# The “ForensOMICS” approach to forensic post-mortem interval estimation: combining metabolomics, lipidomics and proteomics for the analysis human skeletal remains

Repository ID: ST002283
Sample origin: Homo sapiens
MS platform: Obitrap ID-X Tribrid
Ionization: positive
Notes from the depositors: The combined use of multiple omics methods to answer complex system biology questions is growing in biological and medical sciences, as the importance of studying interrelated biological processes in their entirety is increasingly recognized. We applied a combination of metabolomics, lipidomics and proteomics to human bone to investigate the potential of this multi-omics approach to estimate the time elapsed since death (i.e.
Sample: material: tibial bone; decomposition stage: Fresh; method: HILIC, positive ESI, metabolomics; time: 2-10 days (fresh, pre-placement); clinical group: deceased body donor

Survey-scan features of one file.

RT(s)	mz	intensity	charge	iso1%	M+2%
419	112.0500	9.5e4	-	-	-
419	262.1638	4.9e4	-	-	-
419	116.0700	3.9e4	-	-	-
421	132.1126	1.8e5	-	-	-
422	197.1390	3.2e5	1	17	-
422	146.1170	1.7e5	-	-	-
422	177.0651	6.8e4	-	-	-
422	155.0809	5.4e4	-	-	-
423	280.8667	5.6e4	-	-	-
424	330.1649	2.8e5	1	19	-
424	239.1858	8.9e4	-	-	-
424	144.0762	6.9e4	-	-	-
424	141.9828	6.7e4	-	-	-
424	124.0864	6.0e4	-	-	-
424	312.1544	5.9e4	-	-	-
424	637.1129	4.9e4	-	-	-
424	423.7761	4.2e4	-	-	-
426	275.1705	4.5e4	-	-	-
426	570.7108	3.3e5	1	18	-
426	184.9849	2.6e5	-	-	-
426	244.2011	2.3e5	1	12	-
426	139.9874	1.6e5	-	-	-
426	428.7975	1.2e5	-	-	-
426	140.9951	1.1e5	-	-	-
426	687.6380	7.1e4	-	-	-
426	429.8088	5.8e4	-	-	-
426	588.7210	5.5e4	-	-	-
427	469.7991	3.4e5	-	-	-
427	512.8207	3.4e5	1	15	-
427	521.7710	2.8e5	1	17	-
427	410.7872	2.0e5	-	-	-
427	427.8135	1.5e5	-	-	-
427	451.7889	1.4e5	-	-	-
427	488.8211	1.4e5	-	-	-
427	143.9585	1.1e5	-	-	-
427	186.9803	1.1e5	-	-	-
427	587.7373	9.5e4	-	-	-
427	468.8150	9.4e4	1	30	-
427	138.0544	8.3e4	-	-	-
427	408.7876	8.1e4	-	-	-
427	487.8097	7.4e4	-	-	-
427	510.8254	7.3e4	-	-	-
427	412.7827	7.3e4	-	-	-
427	568.7153	6.7e4	-	-	-
427	527.7137	5.4e4	-	-	-
427	142.9906	4.2e4	-	-	-
427	952.5712	4.1e4	-	-	-
427	141.9580	2.0e5	-	-	-
427	127.0861	6.7e4	-	-	-
429	762.0488	4.1e4	-	-	-
429	784.0616	4.0e4	-	-	-
431	173.4586	9.8e4	-	-	-
431	369.1765	5.1e4	-	-	-
431	568.7350	4.3e4	-	-	-
432	519.7755	6.8e4	-	-	-
432	800.5581	5.9e4	-	-	-
432	680.8030	5.1e4	-	-	-
432	718.0232	5.0e4	-	-	-
432	691.9315	4.9e4	-	-	-
432	828.5140	4.8e4	-	-	-
432	539.7167	4.4e4	-	-	-
433	118.0857	2.1e5	-	-	-
433	173.1390	7.1e4	-	-	-
433	583.0738	5.2e4	-	-	-
434	372.2587	1.2e5	-	-	-
434	425.2136	7.4e4	-	-	-
434	656.4144	5.5e4	-	-	-
434	534.3863	5.4e4	-	-	-
434	113.0704	5.2e4	-	-	-
434	594.9451	5.0e4	-	-	-
434	888.1093	4.1e4	-	-	-
434	945.6479	4.0e4	-	-	-
434	173.4625	1.4e5	-	-	-
434	651.1187	4.8e4	-	-	-
434	589.7582	4.7e4	-	-	-
435	181.0251	9.1e4	-	-	-
435	680.4882	4.2e4	-	-	-
437	713.3118	2.0e5	1	31	-
437	150.0768	1.7e5	-	-	-
437	270.1074	6.2e4	-	-	-
437	658.4765	5.0e4	-	-	-
438	330.1648	5.6e4	-	-	-
438	150.0768	2.0e5	-	-	-
439	597.7492	4.7e4	-	-	-
441	572.2309	6.1e4	-	-	-
441	553.0186	4.4e4	-	-	-
441	646.5173	4.5e4	-	-	-
441	656.3011	4.1e4	-	-	-
442	141.0765	3.3e5	-	-	-
442	173.1027	8.0e4	-	-	-
442	655.4124	4.0e4	-	-	-
443	115.0861	1.2e5	-	-	-
443	524.7071	4.1e4	-	-	-
444	329.1484	2.8e5	1	24	-
444	416.2846	1.4e5	-	-	-
444	816.6378	9.8e4	-	-	-
444	673.4939	8.9e4	2	73	-
444	504.3365	8.1e4	-	-	-
444	695.5079	8.1e4	-	-	-
444	656.5273	7.8e4	-	-	-
444	494.3173	6.8e4	-	-	-
444	593.0859	6.8e4	-	-	-
444	607.4558	5.5e4	2	100	-
444	466.4088	5.4e4	-	-	-
444	622.4392	5.4e4	-	-	-
444	422.3833	4.7e4	-	-	-
444	636.4131	4.7e4	-	-	-
444	842.0225	4.6e4	-	-	-
444	640.7365	4.5e4	-	-	-
444	887.6060	4.5e4	-	-	-
444	468.3882	4.3e4	-	-	-
444	762.0486	4.3e4	-	-	-
444	424.2183	4.3e4	-	-	-
444	709.5138	4.1e4	-	-	-
444	798.4978	4.0e4	-	-	-
444	921.6886	3.9e4	-	-	-
445	136.0864	1.4e5	-	-	-
445	112.0865	8.4e4	-	-	-
445	651.4812	7.3e4	2	40	-
445	393.2091	5.1e4	-	-	-
445	661.0817	4.7e4	-	-	-
445	476.2128	4.0e4	-	-	-
445	155.0940	4.2e4	-	-	-
447	129.1017	2.1e5	-	-	-
447	864.0356	5.4e4	-	-	-
447	229.1651	5.1e4	-	-	-
447	385.2440	4.8e4	-	-	-
448	387.2596	5.1e4	-	-	-
449	800.0562	1.2e5	-	-	-
449	533.7160	1.0e5	-	-	-
449	687.9317	9.4e4	-	-	-
449	739.5341	7.2e4	-	-	-
449	655.0767	7.1e4	-	-	-
449	483.8770	7.0e4	-	-	-
449	771.0490	5.9e4	-	-	-
449	690.9919	5.4e4	-	-	-
449	754.4725	4.9e4	-	-	-
449	675.7567	4.8e4	-	-	-
449	143.1174	4.8e4	-	-	-
449	483.2552	4.2e4	-	-	-
449	496.8142	4.1e4	-	-	-
449	761.5463	4.0e4	-	-	-
449	885.5466	4.0e4	2	104	-
449	141.0654	2.5e5	-	-	-
449	123.0548	1.3e5	-	-	-
449	582.2901	4.7e4	-	-	-
449	866.0941	4.7e4	-	-	-
449	332.3301	4.3e4	-	-	-
451	200.1387	6.8e4	-	-	-
451	215.1383	1.8e5	1	14	-
453	173.4593	1.6e5	-	-	-
453	274.1499	1.2e5	-	-	-
453	756.5320	9.4e4	-	-	-
453	820.0104	7.8e4	-	-	-
453	668.9812	6.4e4	-	-	-
453	798.4983	5.5e4	-	-	-
453	612.7591	5.0e4	-	-	-
453	464.6328	4.7e4	-	-	-
453	783.5597	4.5e4	-	-	-
453	186.9556	4.4e4	-	-	-
453	611.7194	4.0e4	-	-	-
453	373.2438	4.0e4	-	-	-
454	141.9580	1.2e5	-	-	-
454	427.8134	8.9e4	-	-	-
454	638.6980	7.1e4	-	-	-
454	408.7871	5.8e4	-	-	-
454	708.5093	5.3e4	-	-	-
454	583.7433	4.1e4	-	-	-
454	289.2364	4.2e4	-	-	-
454	735.2940	4.1e4	-	-	-
456	157.1079	4.5e4	-	-	-
457	880.1110	1.1e5	-	-	-
457	596.7108	9.6e4	-	-	-
457	533.7161	8.1e4	-	-	-
457	145.9539	5.9e4	-	-	-
457	713.0069	5.4e4	-	-	-
457	582.3693	4.2e4	-	-	-
457	924.1368	4.0e4	-	-	-
458	152.0561	1.9e5	-	-	-
458	509.3325	6.3e4	-	-	-
458	140.0813	5.6e4	-	-	-
459	145.0966	3.1e5	-	-	-
459	145.1329	2.1e5	-	-	-
459	115.0860	2.0e5	-	-	-
459	328.2318	1.6e5	-	-	-
459	284.2056	1.5e5	-	-	-
459	557.9131	1.4e5	-	-	-
459	460.3106	1.0e5	-	-	-
459	504.3366	8.5e4	-	-	-
459	607.4273	8.1e4	-	-	-
459	721.5046	7.8e4	-	-	-
459	778.5440	6.9e4	-	-	-
459	821.5676	6.6e4	-	-	-
459	127.0861	6.5e4	-	-	-
459	793.0616	6.5e4	-	-	-
459	636.4434	6.3e4	-	-	-
459	626.0610	6.0e4	3	80	-
459	688.4328	5.4e4	-	-	-
459	644.4066	5.0e4	-	-	-
459	885.5460	5.0e4	-	-	-
459	533.8406	4.7e4	-	-	-
459	784.0610	4.6e4	-	-	-
459	761.5472	4.6e4	2	98	-
459	563.4291	4.5e4	-	-	-
459	741.4650	4.4e4	-	-	-
459	514.3885	4.3e4	-	-	-
459	798.4996	4.2e4	-	-	-
459	696.0094	4.2e4	-	-	-
459	474.2896	4.2e4	-	-	-
459	664.4157	4.1e4	-	-	-
459	494.3171	4.0e4	-	-	-
459	729.5895	4.0e4	-	-	-
459	627.4343	3.9e4	-	-	-
460	548.3621	5.7e4	-	-	-
460	585.4430	5.6e4	-	-	-
460	655.4119	4.9e4	-	-	-
460	306.8910	1.5e5	-	-	-
460	301.8874	6.9e4	-	-	-
460	284.1702	4.8e4	-	-	-
461	308.8865	6.0e4	-	-	-
462	161.9690	4.9e4	-	-	-
463	371.2032	2.3e5	1	16	-
463	358.2076	2.1e5	1	14	-
463	185.1277	1.9e5	-	-	-
463	429.2445	1.8e5	1	21	-
463	406.1689	1.6e5	-	-	-
463	256.1758	1.5e5	-	-	-
463	335.1314	1.3e5	-	-	-
463	367.1607	1.1e5	-	-	-
463	843.5808	7.5e4	-	-	-
463	578.4113	6.6e4	-	-	-
463	887.6057	5.8e4	-	-	-
463	603.1603	5.7e4	-	-	-
463	129.1017	5.5e4	-	-	-
463	296.1230	5.3e4	-	-	-
463	442.2401	5.0e4	-	-	-
463	498.2179	4.7e4	-	-	-
463	483.8769	4.7e4	-	-	-
463	466.4089	4.4e4	-	-	-
463	709.5132	4.3e4	-	-	-
463	785.4914	4.1e4	-	-	-
463	595.3068	1.3e5	-	-	-
464	572.2309	1.4e5	1	31	-
464	141.9580	5.4e4	-	-	-
464	594.2129	4.2e4	-	-	-
466	118.0857	3.7e5	1	7	-
466	297.1910	1.3e5	-	-	-
466	533.3392	9.6e4	-	-	-
466	210.1230	8.0e4	-	-	-
466	436.3987	5.1e4	-	-	-
466	965.7147	5.0e4	-	-	-
466	540.2761	4.8e4	-	-	-
466	583.0739	4.6e4	-	-	-
466	773.6142	4.2e4	-	-	-
466	907.5601	4.1e4	-	-	-
466	568.3988	4.1e4	-	-	-
466	444.2802	4.0e4	-	-	-
466	145.0966	3.3e5	1	9	-
466	372.2588	1.9e5	-	-	-
466	194.1169	1.4e5	-	-	-
466	577.7420	9.4e4	-	-	-
466	111.0912	8.4e4	-	-	-
466	775.9837	8.3e4	2	64	-
466	949.7191	7.1e4	-	-	-
466	240.1797	7.0e4	-	-	-
466	836.5864	6.6e4	-	-	-
466	180.1013	6.1e4	-	-	-
466	717.5211	5.3e4	2	97	-
466	629.4685	5.1e4	2	74	-
466	697.4386	5.0e4	-	-	-
466	805.5727	4.5e4	-	-	-
466	800.5582	4.4e4	-	-	-
466	169.1693	4.3e4	-	-	-
466	638.9709	4.0e4	-	-	-
467	173.4599	1.2e5	-	-	-
467	328.1604	5.5e4	-	-	-
467	923.6359	5.1e4	-	-	-
467	607.9574	4.8e4	-	-	-
467	141.0653	4.5e4	-	-	-
467	946.1497	4.2e4	-	-	-
467	655.0772	4.1e4	-	-	-
467	378.3574	3.9e4	-	-	-
468	568.7336	4.6e4	-	-	-
469	739.5342	4.0e4	-	-	-
469	131.1174	6.2e4	-	-	-
470	288.1908	6.4e4	-	-	-
470	430.2641	4.2e4	-	-	-
470	611.3125	4.1e4	-	-	-
471	141.9581	6.1e4	-	-	-
471	220.1284	1.6e5	-	-	-
471	526.3124	4.3e4	-	-	-
471	182.9845	3.9e4	-	-	-
472	126.0545	2.4e5	-	-	-
472	173.4601	1.1e5	-	-	-
473	240.1334	5.3e4	-	-	-
474	313.1496	8.2e4	-	-	-
474	231.1826	4.3e4	-	-	-
474	290.0014	4.1e4	-	-	-
476	147.0759	5.8e4	-	-	-
476	552.0583	1.5e5	-	-	-
476	554.0556	1.4e5	1	50	33
476	553.0569	1.3e5	-	-	-
476	550.0614	7.2e4	-	-	-
477	711.0675	3.7e5	1	20	-
477	717.0587	2.1e5	-	-	-
477	446.0527	2.1e5	-	-	-
477	709.0706	2.0e5	1	13	-
477	444.0557	1.6e5	1	15	-
477	393.0500	1.5e5	-	-	-
477	497.0586	9.0e4	-	-	-
477	442.0585	6.7e4	-	-	-
477	607.0584	5.6e4	-	-	-
477	503.0498	5.3e4	-	-	-
477	339.0475	4.9e4	-	-	-
477	287.0430	2.7e5	-	-	-
477	336.0521	2.4e5	-	-	-
477	283.0490	2.3e5	-	-	-
477	126.0545	2.0e5	-	-	-
477	342.0434	1.6e5	-	-	-
477	391.0529	1.6e5	-	-	-
477	177.0429	1.3e5	-	-	-
477	179.0399	1.2e5	-	-	-
477	499.0557	1.2e5	1	10	84
477	448.0497	1.1e5	-	-	-
477	551.0598	9.5e4	-	-	-
477	874.0702	8.5e4	1	89	78
477	289.0401	8.4e4	-	-	-
477	719.0556	8.3e4	-	-	-
477	872.0731	8.2e4	-	-	-
477	873.0716	7.7e4	-	-	-
477	395.0467	7.4e4	-	-	-
477	389.0559	6.3e4	-	-	-
477	605.0614	5.6e4	-	-	-
477	707.0734	4.6e4	-	-	-
477	871.0738	4.4e4	-	-	-
477	450.0468	4.3e4	-	-	-
477	181.0369	4.2e4	-	-	-
477	232.0429	4.1e4	-	-	-
477	344.0405	4.1e4	-	-	-
480	343.0049	4.9e4	-	-	-
480	538.0096	4.7e4	-	-	-
480	345.0020	4.0e4	-	-	-
481	482.4040	4.3e4	-	-	-
481	728.5864	4.2e4	-	-	-
482	159.1123	1.2e5	-	-	-
482	623.9525	1.0e5	-	-	-
482	734.0180	8.1e4	2	49	-
482	638.4697	8.0e4	-	-	-
482	836.0851	6.7e4	-	-	-
482	731.4565	6.7e4	-	-	-
482	372.2589	6.6e4	-	-	-
482	284.2058	5.9e4	-	-	-
482	416.2847	5.7e4	-	-	-
482	460.3108	5.4e4	-	-	-
482	709.9451	5.1e4	-	-	-
482	753.4695	5.0e4	-	-	-
482	118.0857	3.2e5	-	-	-
482	792.0593	1.5e5	-	-	-
482	123.0548	1.0e5	-	-	-
482	328.2319	9.5e4	-	-	-
482	813.5708	9.2e4	2	86	-
482	687.4303	8.6e4	2	67	-
482	708.5093	6.0e4	-	-	-
482	129.1017	6.0e4	-	-	-
482	721.5047	5.6e4	1	31	-
482	521.3342	5.3e4	-	-	-
482	668.4802	5.0e4	-	-	-
482	240.1797	5.0e4	-	-	-
482	819.5088	4.8e4	-	-	-
482	423.2744	4.5e4	-	-	-
483	132.1013	3.4e5	-	-	-
483	140.0813	1.3e5	-	-	-
483	139.9874	6.0e4	-	-	-
484	184.9849	1.0e5	-	-	-
484	141.9581	8.8e4	-	-	-
484	143.9585	4.2e4	-	-	-
484	112.8953	1.2e5	-	-	-
484	264.8437	7.8e4	-	-	-
484	297.1315	5.1e4	-	-	-
484	266.8411	4.1e4	-	-	-
484	114.8924	4.1e4	-	-	-
485	498.2380	4.8e4	-	-	-
485	708.3602	4.1e4	-	-	-
485	969.6452	4.1e4	-	-	-
486	280.8175	8.9e4	-	-	-
486	658.3959	6.4e4	-	-	-
486	691.9569	6.3e4	1	45	-
486	516.7271	4.7e4	-	-	-
486	780.0092	3.9e4	-	-	-
486	313.8514	9.7e4	-	-	-
486	735.9833	6.3e4	2	80	-
486	625.9180	6.1e4	-	-	-
486	282.8150	5.9e4	-	-	-
486	336.8426	4.5e4	-	-	-
487	254.1602	1.7e5	-	-	-
487	585.2866	9.5e4	-	-	-
487	680.4085	9.2e4	1	33	-
487	534.6984	5.8e4	-	-	-
487	614.3696	5.7e4	2	81	-
487	262.1864	4.5e4	-	-	-
